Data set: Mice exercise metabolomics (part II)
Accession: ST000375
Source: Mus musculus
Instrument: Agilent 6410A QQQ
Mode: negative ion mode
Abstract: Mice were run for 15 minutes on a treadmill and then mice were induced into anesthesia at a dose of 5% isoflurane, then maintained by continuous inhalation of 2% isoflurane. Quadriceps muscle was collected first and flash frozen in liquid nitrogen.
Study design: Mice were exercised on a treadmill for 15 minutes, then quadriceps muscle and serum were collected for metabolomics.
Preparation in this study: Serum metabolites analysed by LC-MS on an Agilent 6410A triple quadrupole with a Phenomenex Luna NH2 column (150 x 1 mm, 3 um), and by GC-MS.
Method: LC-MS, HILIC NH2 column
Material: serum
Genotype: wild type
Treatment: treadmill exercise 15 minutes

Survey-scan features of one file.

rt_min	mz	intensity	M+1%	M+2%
34.28	124.012	8.7e2	-	-
34.33	234.928	1.2e3	-	-
34.37	209.936	1.2e3	-	-
34.38	330.976	8.0e2	-	-
34.40	272.885	8.2e2	-	-
34.43	233.925	1.4e3	-	-
34.43	199.173	1.1e3	-	-
34.43	130.995	1.1e3	-	-
34.45	234.925	1.1e3	-	-
34.48	208.075	1.7e3	-	-
34.48	171.143	1.5e3	-	-
34.50	154.949	2.8e3	-	-
34.50	312.910	1.7e3	-	-
34.52	258.923	2.4e3	-	-
34.52	177.047	1.3e3	-	-
34.53	274.055	1.6e3	-	-
34.53	345.093	1.1e3	-	-
34.55	256.240	1.3e3	-	-
34.55	230.990	8.9e2	-	-
34.57	329.094	8.0e2	-	-
34.58	250.982	8.3e2	-	-
34.60	197.809	1.7e3	-	-
34.60	280.989	8.2e2	-	-
34.62	225.086	8.4e2	-	-
34.63	180.991	8.1e2	-	-
34.65	177.042	9.8e2	-	-
34.67	248.046	2.2e3	-	-
34.67	197.810	2.1e3	-	-
34.70	136.937	9.8e2	-	-
34.72	141.022	1.1e3	-	-
34.72	230.992	9.5e2	-	-
34.75	345.095	9.3e2	-	-
34.77	339.039	1.5e3	-	-
34.77	250.045	9.0e2	-	-
34.77	341.037	8.1e2	-	-
34.82	230.988	1.0e3	-	-
34.85	326.030	8.1e2	-	-
34.87	332.919	8.1e2	-	-
34.90	173.962	8.1e2	-	-
